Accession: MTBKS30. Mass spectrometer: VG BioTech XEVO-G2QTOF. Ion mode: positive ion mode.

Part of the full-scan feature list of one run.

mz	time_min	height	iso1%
391.082	3.34	2.6e2	-
157.053	3.34	1.7e2	-
171.148	3.34	1.7e2	-
199.985	3.34	1.6e2	-
185.118	3.34	1.3e2	-
393.078	3.35	1.8e2	-
139.037	3.35	1.5e2	-
405.134	3.38	1.8e2	-
377.138	3.38	1.8e2	-
113.963	3.39	2.3e2	-
148.060	3.39	1.6e2	-
171.104	3.39	1.5e2	-
427.168	3.40	2.9e2	-
353.087	3.40	1.6e2	-
151.111	3.40	2.4e2	-
179.033	3.40	1.9e2	-
89.507	3.40	1.4e2	-
182.961	3.40	1.3e2	-
171.998	3.41	2.3e2	-
757.235	3.41	1.9e2	-
158.001	3.42	4.0e2	-
191.141	3.42	1.8e2	-
171.100	3.42	1.7e2	-
427.179	3.42	1.4e2	-
128.950	3.42	4.1e2	-
202.953	3.42	3.0e2	-
177.059	3.42	2.7e2	-
709.190	3.42	1.4e2	-
141.953	3.43	2.1e2	-
184.983	3.43	1.3e2	-
240.154	3.43	2.5e2	-
404.163	3.43	1.6e2	-
158.005	3.44	3.9e2	-
188.958	3.44	1.6e2	-
154.991	3.44	2.5e2	-
181.051	3.44	1.8e2	-
147.042	3.45	1.8e2	-
406.119	3.45	1.5e2	-
240.161	3.45	2.2e2	-
395.077	3.45	2.0e2	-
111.984	3.45	1.7e2	-
186.957	3.46	3.3e2	-
341.132	3.46	1.4e2	-
182.988	3.46	2.2e2	-
451.149	3.46	1.8e2	-
98.983	3.46	1.7e2	-
432.266	3.46	1.4e2	-
395.071	3.47	1.5e2	-
355.103	3.47	2.1e2	-
430.233	3.47	1.4e2	-
158.001	3.48	4.3e2	-
149.097	3.48	2.8e2	-
432.276	3.48	2.0e2	-
189.130	3.48	2.0e2	-
163.113	3.48	1.8e2	-
112.016	3.48	1.5e2	-
208.148	3.48	1.4e2	-
130.050	3.48	2.6e2	-
130.010	3.48	1.9e2	-
949.257	3.48	1.4e2	61
184.989	3.49	1.6e2	-
135.117	3.49	1.3e2	-
130.007	3.50	2.4e2	-
225.150	3.50	2.4e2	-
215.073	3.50	2.9e2	-
199.133	3.50	1.8e2	-
137.096	3.50	1.8e2	-
98.984	3.51	1.5e2	-
149.932	3.51	1.3e2	-
517.133	3.54	1.3e2	-
123.082	3.54	1.3e2	-
167.106	3.54	1.7e2	-
171.992	3.56	3.2e2	-
153.125	3.56	1.5e2	-
308.094	3.56	1.3e2	-
186.958	3.56	3.6e2	21
919.231	3.56	1.9e2	-
112.018	3.58	2.3e2	-
469.134	3.58	2.1e2	-
169.085	3.58	2.1e2	-
337.105	3.59	1.7e2	-
186.954	3.60	3.5e2	-
492.201	3.60	1.8e2	-
464.170	3.60	2.2e2	-
96.959	3.60	1.3e2	-
169.977	3.61	4.4e2	-
476.306	3.61	1.9e2	-
130.006	3.62	1.6e2	-
141.958	3.62	2.6e2	-
202.954	3.62	2.1e2	-
141.092	3.63	3.0e2	-
188.960	3.63	1.9e2	-
154.987	3.63	1.9e2	-
356.193	3.63	3.8e2	-
319.029	3.63	1.6e2	-
199.989	3.63	1.5e2	-
348.065	3.63	1.4e2	-
190.957	3.63	1.3e2	-
182.985	3.64	3.8e2	-
177.111	3.64	3.4e2	-
319.038	3.64	3.1e2	-
384.225	3.64	3.0e2	-
182.963	3.64	1.6e2	-
129.089	3.64	1.3e2	-
184.989	3.65	1.6e2	-
147.931	3.65	1.4e2	-
511.104	3.65	1.5e2	-
169.979	3.65	3.0e2	-
117.090	3.65	2.8e2	-
343.075	3.65	1.6e2	-
199.986	3.66	2.6e2	-
356.189	3.66	2.5e2	-
384.216	3.66	1.9e2	-
167.105	3.66	1.3e2	-
443.298	3.67	4.3e2	-
177.053	3.67	3.9e2	-
147.929	3.67	1.6e2	-
148.062	3.67	1.6e2	-
202.950	3.69	2.9e2	-
102.013	3.69	1.5e2	-
171.995	3.70	2.8e2	-
98.984	3.70	1.8e2	-
443.306	3.70	1.5e2	-
172.097	3.70	4.4e2	-
111.984	3.70	1.7e2	-
218.105	3.70	1.6e2	-
89.507	3.70	1.4e2	-
148.059	3.70	1.4e2	-
218.108	3.71	1.5e2	-
308.094	3.72	1.7e2	-
183.099	3.72	1.6e2	-
186.953	3.72	4.0e2	-
113.962	3.72	2.5e2	-
549.175	3.72	1.7e2	-
199.989	3.72	1.6e2	-
112.017	3.73	2.6e2	-
154.991	3.73	2.3e2	-
130.050	3.73	2.1e2	-
113.965	3.73	1.8e2	-
191.139	3.73	1.3e2	-
144.084	3.73	2.0e2	-
96.961	3.73	1.3e2	-
200.087	3.73	1.3e2	-
209.160	3.74	1.9e2	-
191.143	3.74	1.8e2	-
143.037	3.74	1.7e2	-
147.934	3.74	1.6e2	-
186.962	3.74	2.5e2	-
209.152	3.75	3.0e2	-
293.095	3.75	1.7e2	-
171.993	3.75	3.3e2	-
154.993	3.75	2.1e2	-
935.262	3.75	1.9e2	-
179.107	3.75	1.5e2	-
112.018	3.76	2.6e2	-
217.074	3.77	4.0e2	-
127.038	3.77	2.5e2	-
450.120	3.77	1.4e2	-
163.040	3.78	4.3e2	-
163.061	3.78	2.7e2	-
241.073	3.78	1.8e2	-
147.043	3.78	1.6e2	-
503.100	3.78	1.4e2	-
145.050	3.78	4.2e2	-
295.109	3.78	4.1e2	-
259.085	3.78	3.0e2	-
503.078	3.78	2.2e2	-
97.029	3.78	2.1e2	-
417.165	3.78	1.7e2	-
144.085	3.79	2.3e2	-
98.985	3.79	1.4e2	-
448.089	3.80	3.6e2	-
347.113	3.81	2.8e2	-
308.087	3.81	1.7e2	-
347.108	3.81	2.6e2	-
156.964	3.81	2.1e2	-
199.991	3.81	1.9e2	-
217.076	3.81	1.5e2	-
163.037	3.81	4.2e2	-
934.303	3.81	2.4e2	-
85.027	3.81	2.1e2	-
434.167	3.81	2.1e2	-
141.958	3.81	1.9e2	-
171.992	3.82	3.1e2	-
963.245	3.82	3.0e2	-
963.318	3.82	1.3e2	-
186.954	3.83	2.2e2	-
197.118	3.83	2.0e2	-
202.954	3.83	2.0e2	-
127.040	3.83	1.4e2	-
127.073	3.83	1.3e2	-
158.001	3.83	4.2e2	-
171.139	3.83	2.0e2	-
148.060	3.84	1.6e2	-
186.961	3.84	2.2e2	-
377.134	3.84	1.4e2	-
171.147	3.87	2.0e2	-
202.949	3.88	1.9e2	-
163.034	3.88	3.0e2	-
251.129	3.88	2.3e2	-
648.210	3.88	2.1e2	-
503.189	3.88	2.1e2	-
163.110	3.88	1.7e2	-
135.116	3.88	1.6e2	-
153.128	3.88	1.5e2	-
233.118	3.89	3.5e2	-
158.000	3.89	3.5e2	-
664.074	3.89	2.0e2	-
583.225	3.90	3.8e2	-
123.078	3.90	2.4e2	-
175.075	3.90	2.3e2	-
182.983	3.90	2.3e2	-
412.219	3.91	2.7e2	-
519.018	3.91	1.7e2	-
510.301	3.91	1.3e2	-
325.062	3.92	3.0e2	-
1274.218	3.92	2.6e2	-
630.139	3.92	2.3e2	-
398.183	3.92	1.7e2	-
130.047	3.92	1.4e2	-
614.155	3.94	2.4e2	-
167.106	3.94	1.7e2	-
183.100	3.94	1.5e2	-
503.198	3.94	1.4e2	-
112.020	3.95	2.1e2	-
141.091	3.95	1.8e2	-
163.135	3.96	2.3e2	-
308.093	3.96	1.6e2	-
482.256	3.96	1.4e2	-
155.104	3.96	1.7e2	-
503.188	3.98	2.5e2	-
125.096	3.98	1.3e2	-
183.104	4.01	1.8e2	-
219.099	4.02	2.8e2	-
153.128	4.02	2.5e2	-
169.089	4.02	2.1e2	-
147.044	4.02	1.8e2	-
155.106	4.02	1.4e2	-
171.995	4.03	2.4e2	-
219.107	4.03	1.9e2	-
234.073	4.03	1.5e2	-
169.083	4.04	1.9e2	-
139.988	4.04	1.4e2	-
135.117	4.04	2.2e2	-
143.037	4.04	1.9e2	-
167.104	4.04	1.9e2	-
141.958	4.04	1.3e2	-
153.129	4.05	2.5e2	-
225.152	4.05	1.9e2	-
147.929	4.05	1.9e2	-
308.089	4.05	1.8e2	-
154.987	4.05	1.5e2	-
148.058	4.05	1.5e2	-
128.949	4.06	4.0e2	-
199.987	4.06	2.4e2	-
206.078	4.06	2.1e2	-
182.984	4.06	2.7e2	-
129.127	4.06	2.6e2	-
149.931	4.06	2.4e2	-
125.096	4.06	1.5e2	-
113.961	4.07	1.8e2	-
777.263	4.07	1.5e2	-
465.109	4.07	2.8e2	-
184.987	4.07	1.5e2	-
197.115	4.07	1.3e2	-
171.992	4.08	2.5e2	-
154.991	4.08	2.9e2	-
329.246	4.08	2.2e2	-
181.121	4.09	1.4e2	-
597.184	4.10	2.7e2	-
98.984	4.10	1.3e2	-
753.440	4.11	2.3e2	-
123.115	4.11	1.3e2	-
169.977	4.12	4.2e2	-
182.989	4.13	2.0e2	-
128.949	4.14	3.9e2	-
175.150	4.17	2.8e2	21
193.158	4.17	2.8e2	-
154.987	4.18	1.8e2	-
633.137	4.18	2.5e2	-
202.949	4.18	1.5e2	-
147.934	4.20	1.4e2	-
459.295	4.21	1.9e2	-
129.054	4.21	1.5e2	-
633.121	4.22	3.2e2	-
158.002	4.23	4.0e2	-
177.055	4.23	3.7e2	-
195.066	4.23	1.4e2	-
435.157	4.24	1.5e2	-
147.930	4.25	2.2e2	-
128.948	4.26	2.8e2	-
597.178	4.26	1.4e2	-
199.986	4.26	1.8e2	-
608.284	4.26	2.1e2	-
141.957	4.26	1.4e2	-
123.081	4.26	1.3e2	-
112.017	4.27	3.9e2	-
169.976	4.27	3.4e2	-
109.101	4.27	3.0e2	-
197.118	4.27	2.5e2	-
130.008	4.27	2.4e2	-
141.091	4.27	2.2e2	-
441.287	4.27	1.8e2	-
603.352	4.27	1.8e2	-
139.985	4.27	1.5e2	-
163.039	4.27	4.2e2	-
202.949	4.27	2.0e2	-
949.273	4.27	1.7e2	-
188.957	4.28	1.8e2	-
695.295	4.28	1.5e2	-
949.247	4.28	1.3e2	-
583.216	4.31	3.0e2	-
371.205	4.31	2.5e2	-
154.991	4.32	2.3e2	-
341.136	4.32	4.1e2	-
182.983	4.32	2.1e2	-
139.074	4.32	1.4e2	-
255.157	4.32	3.8e2	-
583.227	4.32	2.6e2	-
610.297	4.32	1.6e2	-
237.154	4.33	1.4e2	-
139.988	4.33	1.5e2	-
125.097	4.33	1.4e2	-
137.985	4.33	1.4e2	-
158.005	4.34	4.1e2	-
171.147	4.34	1.5e2	-
171.990	4.34	3.5e2	-
141.093	4.34	2.9e2	-
595.177	4.34	2.6e2	-
130.010	4.34	2.5e2	-
404.185	4.35	2.3e2	-
586.220	4.35	1.4e2	-
147.931	4.35	1.4e2	-
459.298	4.35	1.4e2	-
190.955	4.35	1.3e2	-
163.040	4.35	2.9e2	-
441.290	4.36	1.5e2	-
621.360	4.36	2.0e2	-
149.131	4.36	1.2e2	-
487.267	4.36	3.4e2	30
170.093	4.36	2.4e2	-
470.263	4.36	2.2e2	-
151.075	4.37	1.9e2	-
549.217	4.37	1.5e2	-
182.984	4.37	1.5e2	-
603.358	4.37	1.4e2	-
567.220	4.37	3.4e2	-
451.254	4.37	2.2e2	-
187.098	4.37	2.1e2	-
151.079	4.37	2.0e2	-
113.962	4.37	1.6e2	-
236.139	4.37	1.6e2	-
202.955	4.39	1.9e2	-
317.158	4.39	2.7e2	-
197.119	4.39	2.5e2	-
123.080	4.39	2.4e2	-
137.097	4.39	2.2e2	-
405.130	4.39	1.4e2	-
592.301	4.40	1.3e2	-
586.243	4.40	2.4e2	-
130.007	4.40	2.2e2	-
98.987	4.41	1.3e2	-
113.963	4.41	1.8e2	-
469.257	4.42	3.2e2	-
184.986	4.42	1.9e2	-
435.159	4.42	2.1e2	-
236.144	4.42	2.0e2	-
111.521	4.42	1.4e2	-
153.010	4.42	1.4e2	-
158.003	4.42	4.0e2	-
648.187	4.42	1.3e2	-
197.117	4.43	1.5e2	-
169.975	4.44	3.7e2	-
191.148	4.44	1.7e2	-
211.131	4.44	1.6e2	-
112.017	4.44	3.7e2	-
567.232	4.44	1.8e2	-
171.149	4.44	1.6e2	-
171.993	4.45	2.8e2	-
186.961	4.45	2.6e2	-
139.989	4.45	2.2e2	-
606.272	4.45	2.1e2	-
141.959	4.45	1.9e2	-
199.982	4.45	1.8e2	-
195.140	4.45	1.7e2	-
159.964	4.45	1.5e2	-
796.359	4.45	1.4e2	-
648.207	4.45	1.7e2	-
381.142	4.45	1.5e2	-
933.267	4.45	1.3e2	-
158.000	4.45	4.0e2	-
148.060	4.46	1.5e2	-
139.989	4.47	1.3e2	-
89.506	4.49	2.7e2	-
409.158	4.49	2.6e2	-
711.262	4.50	4.1e2	-
211.131	4.50	1.8e2	-
308.091	4.50	1.4e2	-
202.949	4.50	1.4e2	-
469.268	4.50	1.3e2	-
